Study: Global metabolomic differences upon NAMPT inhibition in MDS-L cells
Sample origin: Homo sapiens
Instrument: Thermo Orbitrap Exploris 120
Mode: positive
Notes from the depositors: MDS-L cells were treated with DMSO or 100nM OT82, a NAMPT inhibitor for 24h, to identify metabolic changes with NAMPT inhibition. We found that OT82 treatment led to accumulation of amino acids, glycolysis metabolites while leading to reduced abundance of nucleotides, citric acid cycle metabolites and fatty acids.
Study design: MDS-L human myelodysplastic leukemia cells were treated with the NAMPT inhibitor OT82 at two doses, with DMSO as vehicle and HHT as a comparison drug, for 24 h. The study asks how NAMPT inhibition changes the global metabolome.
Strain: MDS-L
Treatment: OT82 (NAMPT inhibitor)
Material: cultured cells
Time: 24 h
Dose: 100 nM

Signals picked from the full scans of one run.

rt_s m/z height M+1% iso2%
83 140.996 6.7e4 - -
83 276.897 6.2e4 - -
83 185.965 5.2e4 - -
83 140.962 4.9e4 - -
83 181.988 4.6e4 - -
83 304.892 4.5e4 - -
83 200.000 4.4e4 - -
83 154.475 4.1e4 - -
83 153.959 4.1e4 - -
83 163.965 3.5e4 - -
83 213.960 3.4e4 - -
83 151.937 3.4e4 - -
83 145.954 3.4e4 - -
83 287.889 3.3e4 - -
83 142.991 3.3e4 - -
83 129.979 3.3e4 - -
83 152.995 3.3e4 - -
83 221.941 3.1e4 - -
83 188.000 3.1e4 - -
83 107.518 2.7e4 - -
83 231.970 2.7e4 - -
83 140.070 2.6e4 - -
83 200.972 3.0e5 7 6
83 161.970 9.1e4 - -
83 317.900 9.1e4 - -
83 105.520 8.2e4 - -
83 299.889 7.6e4 - -
83 167.999 7.1e4 - -
83 88.004 6.0e4 - -
83 101.010 5.3e4 - -
83 102.553 4.6e4 - -
83 294.863 4.5e4 - -
83 345.894 4.4e4 - -
83 294.884 3.8e4 - -
83 201.973 3.5e4 - -
83 142.959 3.5e4 - -
83 86.506 3.5e4 - -
83 125.964 3.4e4 - -
83 271.894 3.2e4 - -
83 146.982 3.2e4 - -
83 86.006 2.8e4 - -
83 170.488 2.7e4 - -
83 158.003 3.7e5 5 -
83 485.812 2.5e5 - -
83 223.064 1.2e5 - -
83 113.528 1.0e5 - -
83 109.515 6.1e4 - -
83 178.991 5.8e4 - -
83 112.967 5.7e4 - -
83 224.988 4.5e4 - -
83 155.975 4.2e4 - -
83 114.526 4.1e4 - -
83 133.050 3.6e4 - -
83 98.016 3.3e4 - -
83 168.472 3.3e4 - -
83 92.504 3.1e4 - -
83 483.797 3.1e4 - -
83 291.378 2.9e4 - -
84 114.972 4.2e5 - -
84 156.966 2.8e5 - -
84 292.376 1.5e5 - -
84 273.891 1.3e5 - -
84 195.993 1.2e5 - -
84 159.962 1.1e5 - -
84 167.013 1.0e5 - -
84 238.431 8.1e4 - -
84 96.961 6.9e4 - -
84 468.802 5.9e4 - -
84 283.263 5.9e4 - -
84 208.944 5.8e4 - -
84 483.817 5.7e4 - -
84 270.887 4.8e4 - -
84 252.886 4.8e4 - -
84 73.065 4.5e4 - -
84 259.894 3.6e4 - -
84 457.817 3.1e4 - -
84 105.016 3.0e4 - -
84 272.894 2.9e4 - -
84 224.992 2.8e4 - -
84 185.989 2.7e4 - -
84 77.500 2.6e4 - -
84 354.932 2.6e4 - -
84 130.905 9.5e4 - -
84 254.949 9.4e4 - -
84 177.477 4.3e4 - -
84 135.945 3.7e4 - -
84 69.070 5.6e4 - -
84 133.068 2.7e4 - -
84 122.068 5.4e4 - -
84 93.034 3.3e4 - -
84 97.992 2.9e4 - -
84 129.018 2.8e4 - -
84 218.984 2.7e4 - -
84 172.995 2.6e4 - -
85 343.212 4.1e5 - -
85 114.017 3.0e4 - -
85 133.905 4.9e4 - -
85 132.004 4.3e4 - -
85 120.081 1.9e5 10 -
85 102.509 4.7e4 - -
86 162.998 7.4e4 - -
86 129.055 6.1e4 - -
86 465.806 5.3e4 - -
86 120.027 4.0e4 - -
86 154.475 2.8e4 - -
86 84.960 2.7e4 - -
86 467.801 2.4e5 - -
86 128.951 5.1e4 - -
86 128.971 3.7e4 - -
86 79.997 3.7e4 - -
86 249.939 2.7e4 - -
87 159.065 3.3e4 - -
87 69.994 2.7e4 - -
87 112.520 5.7e4 - -
87 264.381 3.0e4 - -
87 200.991 2.7e4 - -
87 146.982 2.6e4 - -
87 125.986 2.2e5 - -
87 83.086 6.3e4 - -
87 85.029 4.2e4 - -
87 294.884 2.8e4 - -
87 110.522 9.4e4 - -
87 101.012 6.1e4 - -
87 246.370 2.6e4 - -
88 99.044 8.0e4 - -
88 172.995 2.9e4 - -
88 480.833 2.5e4 - -
88 236.939 2.1e5 - -
88 148.019 5.8e4 - -
88 189.959 4.5e4 - -
88 301.888 3.4e4 - -
88 140.070 2.6e4 - -
88 181.996 2.6e4 - -
89 269.138 1.0e5 - -
89 106.086 5.9e4 - -
89 291.378 4.2e4 - -
89 319.955 2.6e4 - -
89 405.239 1.1e5 - -
89 135.907 4.2e4 - -
89 173.165 2.6e4 - -
90 172.996 3.2e4 - -
90 255.376 9.5e4 - -
90 135.081 6.7e4 - -
90 111.044 3.5e4 - -
91 174.977 6.5e4 - -
91 120.027 3.6e4 - -
91 200.991 2.7e4 - -
91 121.065 4.9e5 - -
91 91.028 1.3e5 - -
91 226.954 5.8e4 - -
91 126.055 1.5e5 - -
91 122.019 2.9e4 - -
92 115.050 2.5e4 - -
92 120.089 6.7e4 - -
93 129.055 4.8e4 - -
93 112.520 4.7e4 - -
93 330.163 9.2e4 - -
93 183.988 3.6e4 - -
93 103.039 1.5e5 - -
93 259.402 5.2e4 - -
93 101.060 4.9e4 - -
93 87.044 4.4e4 - -
93 146.982 3.1e4 - -
94 146.053 4.9e4 - -
94 83.039 4.3e4 - -
94 71.029 7.2e4 - -
94 101.096 1.7e5 - -
94 139.982 5.7e4 - -
94 265.886 3.5e4 - -
95 189.008 3.2e4 - -
95 249.957 2.7e4 - -
95 100.033 2.5e4 - -
95 201.008 2.8e4 - -
95 319.955 2.7e4 - -
96 110.060 5.2e4 - -
96 299.062 4.6e4 - -
96 140.071 3.0e4 - -
96 270.910 3.2e4 - -
96 519.139 3.0e4 - -
96 129.066 3.1e4 - -
96 183.988 2.6e4 - -
96 606.921 6.9e4 - -
96 143.070 2.9e4 - -
96 146.982 2.9e4 - -
97 112.520 4.6e4 - -
97 112.039 2.6e4 - -
97 266.884 9.9e4 - -
97 177.972 2.6e4 - -
97 261.891 4.9e4 - -
97 181.951 3.0e4 - -
97 254.378 2.8e4 - -
97 110.522 7.2e4 - -
97 113.060 4.8e4 - -
97 117.935 4.7e4 - -
98 217.003 7.0e4 - -
98 129.055 5.6e4 - -
98 183.988 2.9e4 - -
98 128.904 1.0e5 - -
98 142.050 2.6e4 - -
98 146.982 2.5e4 - -
98 150.457 2.6e4 - -
99 293.855 4.2e4 - -
99 124.039 1.1e5 - -
99 179.064 3.1e4 - -
100 146.982 2.9e4 - -
100 139.050 2.8e4 - -
100 167.977 2.5e4 - -
100 141.055 2.5e4 - -
100 186.993 1.1e5 - -
100 128.042 3.6e4 - -
100 200.991 2.9e4 - -
100 170.096 1.9e5 - -
100 101.012 6.2e4 - -
100 129.055 6.1e4 - -
100 186.076 4.2e4 - -
100 203.972 2.6e4 - -
101 143.034 1.1e5 - -
101 110.522 5.7e4 - -
101 163.940 5.3e4 - -
101 120.027 3.5e4 - -
101 184.961 9.4e4 - -
101 175.977 4.6e4 - -
101 299.258 3.1e4 - -
101 194.118 4.1e5 8 -
101 187.960 6.1e4 - -
101 183.988 3.3e4 - -
102 303.884 2.6e5 - -
102 275.889 1.5e5 - -
102 210.112 5.2e4 - -
102 178.086 4.5e4 - -
102 183.988 2.7e4 - -
102 258.887 2.9e4 - -
103 220.118 4.8e5 8 -
103 144.066 1.3e5 - -
103 247.167 4.7e5 12 -
103 149.956 3.2e5 - -
103 173.078 2.3e5 - -
103 204.967 1.8e5 - -
103 242.100 1.0e5 - -
103 384.115 6.2e4 - -
103 312.132 4.9e4 - -
103 86.097 3.2e4 - -
103 124.087 2.8e4 - -
103 227.983 7.2e4 - -
103 178.123 6.5e4 - -
103 208.133 5.4e4 - -
103 148.958 4.7e4 - -
103 151.096 4.5e4 - -
103 197.993 4.3e4 - -
103 98.060 3.3e4 - -
103 243.183 1.0e5 - -
103 100.112 5.1e4 - -
104 256.850 1.0e5 - -
104 184.058 8.1e4 - -
104 112.021 2.6e4 - -
104 351.243 5.2e4 - -
104 190.993 2.5e4 - -
104 710.365 4.8e5 - -
104 621.319 4.7e5 - -
104 621.570 2.6e5 - -
104 710.508 2.5e5 - -
104 623.569 2.5e5 - -
104 623.193 2.3e5 58 -
104 828.758 1.8e5 - -
104 263.684 1.5e5 - -
104 267.785 1.1e5 - -
104 263.935 1.0e5 - -
104 166.086 8.5e4 - -
104 267.985 6.7e4 - -
104 242.175 5.0e4 - -
104 116.524 2.7e4 - -
104 217.105 4.8e5 - -
104 831.090 4.6e5 - -
104 712.650 4.1e5 - -
104 623.318 3.1e5 - -
104 623.444 2.9e5 - -
104 706.084 2.7e5 - -
104 232.154 2.6e5 - -
104 195.123 2.3e5 - -
104 711.934 2.2e5 37 -
104 705.940 2.2e5 - -
104 712.793 2.2e5 - -
104 823.596 2.2e5 - -
104 830.421 2.0e5 - -
104 706.370 1.9e5 - -
104 831.424 1.7e5 - -
104 826.429 9.8e4 - -
104 826.596 8.1e4 - -
104 192.138 8.1e4 - -
104 324.621 7.8e4 - -
104 826.763 6.2e4 - -
104 222.112 5.2e4 - -
104 290.189 4.5e4 - -
105 708.368 2.2e5 - -
105 708.512 1.6e5 - -
105 708.225 1.3e5 - -
105 826.262 1.3e5 - -
105 708.655 1.1e5 - -
105 708.798 8.6e4 - -
105 619.948 7.5e4 - -
105 708.082 5.9e4 - -
105 170.469 5.6e4 - -
105 270.518 5.3e4 - -
105 314.092 3.2e5 - -
105 290.791 1.9e5 - -
105 362.987 1.6e5 47 -
105 90.009 1.1e5 - -
105 127.075 2.6e4 - -
105 294.861 4.9e5 70 -
105 292.192 4.0e5 27 -
105 292.443 3.0e5 - -
105 256.175 2.1e5 - -
105 176.074 2.1e5 - -
105 290.591 2.0e5 - -
105 363.237 1.5e5 - -
105 347.226 1.5e5 - -
105 347.427 1.3e5 - -
105 284.207 9.8e4 - -
105 109.023 9.6e4 - -
105 146.118 9.0e4 - -
105 284.186 8.8e4 - -
105 389.588 8.7e4 - -
105 336.720 6.1e4 - -
106 159.092 8.5e4 - -
106 275.110 7.5e4 - -
106 365.194 6.2e4 - -
106 123.040 3.5e4 - -
106 160.097 3.2e4 - -
106 328.203 1.4e5 - -
106 273.097 8.9e4 - -
106 319.600 6.8e4 - -
106 213.076 6.6e4 - -
106 133.975 6.4e4 - -
106 141.983 4.3e4 - -
106 91.039 4.2e4 - -
106 305.157 4.5e5 - -
106 157.084 4.0e5 - -
106 300.202 3.8e5 22 -
106 283.175 3.6e5 - -
106 320.700 2.4e5 - -
106 80.050 1.3e5 - -
106 157.989 1.0e5 - -
106 114.073 1.0e5 - -
106 158.986 9.4e4 - -
106 83.061 7.7e4 - -
106 102.536 5.2e4 - -
106 114.017 4.4e4 - -
106 231.120 4.3e4 - -
106 99.081 1.6e5 - -
106 180.102 7.6e4 - -
106 201.110 5.9e4 - -
106 169.086 4.4e4 - -
107 344.228 3.6e5 - -
107 316.212 3.4e5 - -
107 332.871 3.0e5 - -
107 135.102 1.5e5 - -
107 349.183 1.5e5 - -
107 327.202 1.5e5 - -
107 388.254 5.0e5 - -
107 857.471 4.7e5 - -
107 659.671 3.0e5 - -
107 227.089 2.1e5 - -
107 766.777 2.1e5 - -
107 246.170 1.5e5 - -
107 830.592 1.5e5 - -
107 115.076 1.2e5 - -
107 830.424 1.2e5 - -
107 111.039 1.2e5 - -
107 183.099 8.8e4 - -
107 779.338 4.9e5 - -
107 659.748 4.8e5 - -
107 659.825 4.4e5 - -
107 779.792 4.0e5 - -
107 779.884 3.9e5 - -
107 952.633 3.9e5 - -
107 659.903 3.3e5 - -
107 952.745 3.2e5 - -
107 933.060 3.2e5 - -
107 714.978 3.1e5 - -
107 932.882 3.1e5 - -
107 845.227 2.9e5 - -
107 952.523 2.8e5 - -
107 845.084 2.8e5 - -
107 857.171 2.7e5 118 -
107 779.246 2.4e5 - -
107 788.880 2.2e5 - -
107 788.812 2.2e5 100 -
107 659.594 2.2e5 - -
107 766.854 2.0e5 - -
107 712.009 2.0e5 - -
107 857.772 1.9e5 - -
107 714.393 1.8e5 - -
107 393.210 1.8e5 - -
107 660.057 1.5e5 - -
107 432.280 4.0e5 - -
107 933.001 3.4e5 - -
107 932.943 2.6e5 - -
107 715.061 2.4e5 - -
107 789.079 2.2e5 - -
107 933.119 2.0e5 - -
